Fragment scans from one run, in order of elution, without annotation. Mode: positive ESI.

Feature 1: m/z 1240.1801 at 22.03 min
1029.132; 2
1101.238; 2
1102.227; 8
1103.139; 18
1116.346; 5
1117.133; 10
1119.066; 1
1132.185; 1
1133.191; 4
1189.907; 8
1191.075; 100
1204.009; 2
1205.102; 67
1206.330; 8
1207.102; 30
1222.956; 25
1224.167; 1

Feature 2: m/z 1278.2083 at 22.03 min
701.519; 59
835.654; 13
897.355; 32
906.245; 31
992.579; 23
1009.039; 34
1129.682; 20
1140.197; 36
1165.703; 34
1194.540; 61
1197.256; 16
1216.388; 26
1221.290; 30
1235.411; 39
1237.146; 10
1243.045; 26
1260.722; 80
1261.972; 100

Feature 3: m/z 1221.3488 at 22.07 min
267.017; 2
281.089; 6
282.155; 2
283.028; 4
299.009; 3
326.057; 2
338.938; 2
341.198; 5
343.137; 4
355.080; 18
356.233; 10
357.088; 8
358.895; 2
371.144; 4
429.178; 22
430.039; 9
431.091; 14
445.028; 2
446.077; 3
503.119; 13
504.083; 6
505.031; 8
577.117; 2
579.271; 4
669.233; 2
725.170; 3
875.253; 2
891.372; 2
948.458; 2
1170.038; 3
1170.766; 4
1171.532; 4
1183.723; 2
1185.077; 8
1186.364; 34
1187.293; 100

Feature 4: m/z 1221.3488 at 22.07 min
266.951; 3
281.117; 14
282.172; 2
295.233; 1
299.123; 3
325.218; 6
327.064; 2
341.070; 7
342.244; 6
355.108; 24
356.155; 12
358.966; 2
371.076; 7
429.048; 30
430.213; 15
445.193; 7
446.151; 5
502.923; 26
504.120; 12
577.055; 3
578.206; 4
651.278; 2
725.180; 2
726.327; 4
815.356; 3
816.345; 2
890.040; 3
948.446; 4
963.013; 2
964.327; 8
1170.262; 5
1179.475; 2
1184.167; 7
1185.559; 54
1186.430; 100
1189.234; 2

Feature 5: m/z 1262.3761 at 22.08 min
340.851; 5
449.006; 2
535.010; 2
597.194; 2
671.105; 2
893.198; 5
953.211; 2
967.127; 4
1012.040; 2
1031.350; 4
1040.229; 4
1041.595; 5
1085.616; 1
1087.019; 12
1101.155; 21
1105.208; 2
1133.793; 3
1158.982; 4
1173.329; 2
1174.518; 27
1175.191; 100
1218.879; 5
1227.388; 4
1245.919; 4
1247.196; 12
1254.723; 6

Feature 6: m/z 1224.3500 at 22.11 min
268.987; 3
281.124; 16
282.081; 4
283.181; 5
301.101; 2
325.097; 5
327.104; 2
341.262; 4
342.102; 6
344.190; 2
355.079; 15
356.183; 6
357.026; 6
358.095; 3
359.166; 2
390.134; 3
429.204; 18
430.084; 12
431.098; 9
432.239; 6
445.093; 2
503.169; 9
504.198; 11
505.367; 4
506.161; 9
507.157; 4
652.428; 3
653.331; 3
727.694; 3
890.539; 2
1136.278; 2
1166.791; 2
1173.450; 2
1187.489; 9
1188.706; 49
1189.454; 100

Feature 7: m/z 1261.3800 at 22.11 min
429.376; 15
757.264; 9
877.087; 2
965.180; 19
1011.032; 9
1039.506; 7
1085.129; 11
1156.593; 2
1173.198; 100
1174.214; 7
1175.428; 2
1209.993; 7
1243.516; 6
1244.830; 3

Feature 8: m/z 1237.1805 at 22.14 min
1013.030; 1
1027.121; 3
1098.768; 1
1100.208; 2
1101.099; 22
1114.182; 3
1115.203; 16
1129.093; 3
1130.437; 16
1131.122; 53
1131.854; 2
1187.441; 2
1189.050; 100
1189.711; 2
1202.520; 9
1203.243; 35
1205.057; 29
1220.386; 17
1221.135; 49
1221.982; 3
1222.758; 2

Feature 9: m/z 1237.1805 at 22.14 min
891.922; 2
1011.033; 1
1012.057; 2
1025.142; 1
1026.154; 3
1099.324; 4
1100.120; 26
1113.596; 9
1114.252; 22
1127.952; 1
1129.147; 12
1130.134; 68
1131.350; 1
1187.185; 8
1188.117; 100
1188.870; 2
1201.035; 6
1202.135; 47
1203.527; 9
1204.215; 22
1218.900; 7
1220.072; 82
1221.188; 3
1222.173; 2

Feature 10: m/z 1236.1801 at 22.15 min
1011.159; 1
1025.072; 4
1099.138; 21
1113.174; 25
1129.136; 69
1130.469; 1
1187.142; 100
1200.060; 2
1201.181; 38
1202.277; 4
1203.206; 22
1219.040; 62
1220.121; 5
1220.814; 2

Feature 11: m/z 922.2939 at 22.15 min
147.067; 3
149.046; 13
167.056; 1
207.034; 3
221.086; 4
223.064; 10
225.044; 10
267.000; 18
268.981; 1
281.052; 33
285.011; 34
297.086; 2
299.063; 21
326.963; 1
339.040; 1
341.019; 43
344.978; 2
355.071; 100
359.030; 31
371.103; 5
415.038; 3
429.091; 10
849.779; 1
906.865; 1

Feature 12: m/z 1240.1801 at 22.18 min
968.090; 3
969.120; 1
1015.049; 1
1027.091; 1
1063.317; 2
1101.060; 3
1102.094; 5
1103.020; 29
1115.432; 2
1116.439; 10
1117.122; 19
1130.479; 3
1131.178; 7
1132.628; 36
1133.236; 53
1134.170; 3
1190.379; 16
1191.078; 100
1203.164; 1
1204.465; 4
1205.120; 59
1206.303; 5
1207.139; 26
1208.209; 3
1222.497; 30
1223.160; 70
1224.438; 5

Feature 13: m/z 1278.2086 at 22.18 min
430.143; 9
643.743; 21
775.047; 27
831.458; 30
943.587; 56
1041.076; 7
1080.381; 24
1101.330; 70
1113.057; 33
1114.892; 11
1128.556; 36
1149.776; 8
1170.349; 48
1187.914; 24
1189.123; 100
1190.073; 72
1215.146; 13
1220.126; 28
1225.158; 25
1251.327; 11
1258.307; 37
1259.957; 41

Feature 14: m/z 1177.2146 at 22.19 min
682.607; 1
819.536; 1
882.022; 1
893.347; 2
953.001; 2
965.223; 2
967.223; 9
1041.049; 47
1053.527; 4
1055.066; 36
1059.776; 2
1070.280; 5
1071.267; 11
1088.176; 2
1090.150; 1
1128.499; 24
1129.197; 100
1142.623; 3
1143.353; 9
1145.093; 48
1146.030; 2
1159.838; 6
1161.127; 75
1161.877; 4
1162.950; 3

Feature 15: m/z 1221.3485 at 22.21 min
267.083; 3
281.054; 5
282.082; 2
283.139; 3
326.926; 3
341.146; 6
355.089; 21
356.139; 15
357.113; 3
360.866; 6
369.273; 3
370.989; 4
372.157; 3
414.860; 3
429.140; 34
430.290; 6
431.169; 13
445.248; 8
446.038; 2
503.161; 22
504.164; 5
505.224; 7
521.208; 3
576.924; 3
578.103; 5
579.103; 2
652.087; 6
817.121; 5
949.254; 2
964.700; 6
999.763; 2
1081.700; 4
1171.015; 2
1186.237; 15
1187.356; 100
1188.569; 3

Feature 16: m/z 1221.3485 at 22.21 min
265.233; 4
281.009; 18
282.238; 4
295.140; 2
325.009; 10
341.058; 21
342.091; 9
344.730; 13
355.193; 35
356.336; 10
358.867; 3
371.193; 12
372.124; 6
429.170; 57
430.195; 23
445.102; 10
503.272; 30
504.115; 13
519.246; 8
522.496; 3
576.336; 3
577.280; 6
578.373; 5
726.262; 7
742.065; 4
814.619; 5
828.619; 8
947.182; 2
963.386; 4
1116.407; 4
1133.193; 2
1184.705; 17
1185.680; 73
1186.509; 100
1189.013; 2
1203.930; 2

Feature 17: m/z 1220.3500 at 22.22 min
267.181; 4
298.974; 5
324.977; 2
340.938; 3
355.100; 59
371.180; 12
415.080; 4
429.159; 29
445.304; 7
446.940; 5
502.605; 4
503.222; 28
519.248; 11
520.438; 2
651.514; 4
725.330; 2
889.313; 3
944.465; 1
953.555; 6
1059.797; 2
1166.816; 1
1168.203; 4
1169.250; 3
1176.947; 3
1183.874; 12
1185.302; 100
1188.277; 2

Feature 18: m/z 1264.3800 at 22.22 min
597.034; 10
787.311; 34
846.190; 10
880.083; 6
912.425; 39
974.130; 20
1101.177; 32
1102.158; 47
1127.607; 18
1139.357; 19
1176.300; 100
1189.234; 4
1203.900; 18
1204.990; 10
1206.472; 17
1207.428; 10
1223.947; 19
1226.541; 8
1246.448; 32
1248.461; 27

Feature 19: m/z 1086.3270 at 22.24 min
250.883; 2
266.942; 1
281.321; 6
295.078; 2
299.216; 4
339.128; 6
341.009; 11
355.040; 34
429.085; 38
445.055; 4
503.086; 37
519.224; 2
577.188; 10
681.341; 2
694.281; 5
755.378; 2
765.449; 2
799.063; 1
815.194; 2
833.507; 8
942.023; 2
982.383; 3
997.128; 3
998.047; 4
1001.341; 5
1021.044; 1
1026.814; 2
1033.927; 1
1035.388; 8
1037.120; 100
1037.791; 1
1043.695; 3
1050.178; 5
1051.405; 25
1062.858; 3
1068.717; 2

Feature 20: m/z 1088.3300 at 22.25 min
270.096; 4
280.980; 15
286.869; 3
340.102; 3
341.137; 3
355.108; 30
356.124; 13
357.139; 16
371.121; 3
373.151; 11
414.958; 5
429.136; 17
431.101; 15
445.321; 9
446.106; 8
447.181; 10
503.324; 18
504.106; 4
504.989; 15
519.071; 5
520.237; 3
536.037; 4
579.110; 5
669.346; 6
757.297; 3
798.916; 4
966.926; 4
1000.814; 2
1020.573; 7
1022.249; 6
1022.977; 7
1037.559; 14
1039.293; 100
1040.548; 10
1053.336; 16
1071.812; 7

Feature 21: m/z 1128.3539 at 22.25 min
295.302; 3
502.906; 14
794.842; 16
832.313; 8
951.975; 16
965.358; 14
1038.559; 28
1039.276; 30
1040.198; 100
1078.116; 15
1102.494; 18
1106.870; 17

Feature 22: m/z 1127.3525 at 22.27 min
563.189; 10
877.029; 6
905.160; 15
951.161; 26
965.196; 34
977.579; 11
999.308; 17
1039.225; 100
1043.061; 5
1077.036; 26
1077.792; 20
1108.824; 15
1109.811; 3
1110.773; 13

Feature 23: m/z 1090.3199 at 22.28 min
267.035; 5
354.914; 24
356.276; 3
357.025; 44
359.203; 4
373.252; 9
429.042; 14
430.186; 9
433.203; 7
447.186; 17
503.276; 12
504.154; 5
505.068; 8
505.997; 9
579.986; 7
594.186; 17
652.097; 25
1002.017; 22
1025.376; 10
1038.789; 4
1040.633; 32
1041.345; 100
1044.847; 6
1054.196; 6
1055.285; 65
1058.273; 10

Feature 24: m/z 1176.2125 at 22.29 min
535.806; 1
609.128; 2
818.090; 2
831.622; 1
906.158; 2
909.572; 2
951.111; 2
952.203; 4
965.161; 2
966.338; 13
1013.226; 2
1027.032; 2
1039.205; 5
1040.123; 53
1054.132; 29
1070.096; 7
1087.207; 1
1089.102; 1
1092.392; 12
1117.057; 2
1124.861; 1
1125.964; 1
1128.146; 100
1129.224; 3
1133.108; 1
1141.560; 26
1142.350; 98
1143.308; 9
1144.215; 33
1146.290; 2
1147.782; 2
1159.401; 8
1160.246; 51

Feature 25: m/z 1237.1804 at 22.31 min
849.030; 1
893.184; 1
967.105; 1
1026.134; 1
1027.108; 4
1100.211; 6
1101.178; 28
1115.176; 22
1117.215; 2
1130.673; 4
1131.311; 15
1187.970; 5
1189.159; 92
1203.080; 47
1205.039; 35
1205.826; 1
1219.622; 4
1221.180; 100
1222.418; 1
1223.532; 2
1231.916; 1

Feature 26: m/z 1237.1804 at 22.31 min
591.247; 1
684.065; 2
757.062; 1
804.218; 1
910.805; 2
966.246; 1
1012.198; 4
1025.114; 1
1026.124; 4
1026.901; 1
1094.141; 1
1099.322; 11
1100.147; 32
1113.042; 2
1114.187; 22
1114.907; 1
1116.140; 4
1130.217; 24
1131.173; 2
1149.218; 1
1188.137; 100
1188.981; 2
1201.587; 15
1202.290; 35
1203.568; 7
1204.225; 29
1205.946; 3
1219.484; 23
1220.238; 82
1221.050; 4
1221.823; 2

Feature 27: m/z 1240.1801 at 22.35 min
947.164; 1
969.113; 2
1015.175; 1
1027.052; 2
1029.117; 3
1102.487; 7
1103.223; 27
1115.370; 2
1116.491; 2
1117.274; 21
1119.228; 2
1133.111; 10
1157.661; 1
1189.761; 4
1191.093; 100
1205.129; 29
1206.579; 18
1207.245; 38
1221.552; 5
1223.077; 95
1224.193; 4
1225.327; 1

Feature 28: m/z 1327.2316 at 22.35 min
953.346; 4
987.878; 2
1027.306; 4
1100.631; 5
1101.285; 13
1110.313; 5
1114.257; 2
1115.117; 19
1131.242; 9
1175.244; 20
1187.272; 3
1188.505; 12
1189.255; 48
1202.375; 4
1203.292; 23
1204.489; 9
1205.297; 20
1220.591; 14
1221.299; 42
1223.135; 3
1243.519; 3
1263.256; 18
1268.001; 2
1276.076; 7
1277.176; 100
1277.784; 8
1278.997; 6
1291.600; 5
1292.558; 14
1293.306; 59
1294.061; 3
1295.250; 7
1303.383; 8
1310.252; 4
1311.390; 5
1327.250; 5

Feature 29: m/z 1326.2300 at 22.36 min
877.176; 2
923.060; 2
965.440; 2
977.901; 3
999.821; 2
1011.128; 6
1025.144; 4
1039.548; 4
1085.147; 3
1099.103; 23
1113.170; 12
1115.480; 2
1129.083; 10
1173.203; 22
1187.203; 60
1201.364; 18
1203.255; 20
1218.338; 9
1219.202; 37
1221.311; 2
1237.290; 3
1241.382; 9
1261.210; 21
1265.715; 2
1274.566; 17
1275.343; 100
1276.009; 2
1277.324; 4
1281.119; 3
1282.514; 4
1290.326; 15
1291.294; 77
1293.041; 11
1308.040; 7
1309.156; 4
1317.579; 3

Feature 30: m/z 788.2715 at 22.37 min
207.024; 7
223.054; 3
237.059; 100
267.103; 1
281.112; 2
311.103; 13
355.145; 7
371.081; 14
385.084; 7
429.113; 5
445.090; 9
459.135; 5
503.151; 1
519.178; 3
533.094; 5
607.201; 4
681.203; 3
703.278; 1
756.233; 1
769.644; 1
770.600; 2
771.667; 3

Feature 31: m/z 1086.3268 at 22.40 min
359.053; 2
428.993; 3
503.221; 2
545.398; 1
593.339; 2
663.051; 2
920.625; 2
965.242; 5
1034.587; 1
1037.311; 14
1053.268; 93
1067.772; 3
1069.146; 100
1069.821; 8
1071.436; 2

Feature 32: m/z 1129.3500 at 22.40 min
342.130; 20
355.086; 29
371.110; 6
453.106; 20
502.928; 28
563.189; 36
578.336; 8
595.354; 38
712.677; 11
769.662; 7
797.742; 12
966.140; 12
967.368; 12
1039.182; 44
1040.286; 26
1041.161; 100
1044.408; 60
1052.094; 19
1080.675; 23
1091.473; 6
1111.969; 51

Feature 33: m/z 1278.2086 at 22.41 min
457.151; 7
504.264; 11
652.262; 11
669.347; 10
719.430; 4
784.071; 10
791.410; 10
858.294; 20
899.706; 6
913.107; 11
915.540; 9
916.297; 10
951.643; 14
990.885; 11
1029.249; 21
1040.958; 12
1043.311; 11
1103.043; 6
1103.668; 7
1111.752; 6
1113.178; 50
1117.160; 29
1130.210; 16
1167.979; 17
1189.205; 25
1191.113; 100
1194.333; 30
1219.696; 31
1221.647; 10
1236.812; 11
1239.002; 34
1242.047; 14
1244.041; 25
1245.082; 4
1261.750; 32
1262.385; 7

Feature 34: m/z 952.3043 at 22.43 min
237.082; 13
311.141; 2
371.103; 1
607.243; 3
681.198; 4
889.231; 1
902.350; 11
903.290; 100

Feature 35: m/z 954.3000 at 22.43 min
149.046; 2
163.061; 4
207.033; 1
207.070; 3
221.085; 1
223.065; 5
224.064; 1
225.045; 2
237.080; 100
238.081; 24
239.077; 19
281.053; 1
299.061; 1
311.099; 5
312.101; 2
313.097; 2

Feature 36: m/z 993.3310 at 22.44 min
147.066; 27
149.045; 80
167.055; 9
218.071; 5
221.085; 65
221.871; 4
225.044; 23
226.082; 4
237.900; 5
239.096; 21
281.052; 23
285.011; 7
299.063; 13
326.966; 9
341.020; 18
344.976; 12
355.071; 8
359.030; 9
400.986; 24
415.043; 6
418.994; 7
460.952; 36
475.006; 9
534.973; 46
587.351; 5
594.938; 57
608.990; 16
628.906; 4
654.906; 36
668.957; 20
712.891; 5
728.925; 100
742.981; 23
816.991; 6
823.943; 5
854.363; 4

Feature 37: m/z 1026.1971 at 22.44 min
147.066; 19
149.046; 65
167.056; 8
207.033; 5
209.013; 2
221.085; 46
225.044; 18
239.096; 13
267.000; 4
281.053; 18
285.011; 7
299.063; 13
324.988; 2
326.967; 6
341.019; 14
344.978; 9
355.071; 6
359.030; 10
400.986; 27
415.039; 5
418.997; 8
460.954; 32
475.006; 10
534.973; 37
594.940; 49
608.992; 14
640.856; 4
654.907; 32
668.959; 18
683.008; 2
712.895; 2
726.944; 3
728.926; 100
742.979; 26
816.998; 6
849.860; 2

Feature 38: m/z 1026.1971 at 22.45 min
831.127; 1
904.493; 1
905.117; 14
919.101; 1
991.857; 2
993.140; 100
993.923; 2
1009.076; 21
1009.947; 1

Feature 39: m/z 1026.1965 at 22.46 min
147.066; 27
149.045; 88
221.085; 55
222.087; 12
225.044; 20
239.096; 15
281.053; 19
285.012; 8
299.062; 14
341.020; 17
359.030; 11
400.986; 21
401.986; 16
402.984; 14
460.953; 21
461.954; 11
462.952; 17
475.005; 8
534.971; 20
535.974; 15
536.971; 26
594.939; 21
595.940; 29
596.938; 38
609.992; 9
610.992; 11
654.905; 12
655.906; 15
656.903; 25
670.962; 14
728.927; 27
729.927; 48
730.924; 100
743.973; 11
744.978; 22
818.997; 9

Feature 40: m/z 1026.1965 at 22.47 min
833.157; 1
906.216; 3
907.159; 12
921.217; 2
993.626; 3
994.427; 24
995.228; 100
1009.519; 1
1010.341; 9
1011.195; 27
1011.873; 1

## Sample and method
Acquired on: LTQ Velos ETD
Study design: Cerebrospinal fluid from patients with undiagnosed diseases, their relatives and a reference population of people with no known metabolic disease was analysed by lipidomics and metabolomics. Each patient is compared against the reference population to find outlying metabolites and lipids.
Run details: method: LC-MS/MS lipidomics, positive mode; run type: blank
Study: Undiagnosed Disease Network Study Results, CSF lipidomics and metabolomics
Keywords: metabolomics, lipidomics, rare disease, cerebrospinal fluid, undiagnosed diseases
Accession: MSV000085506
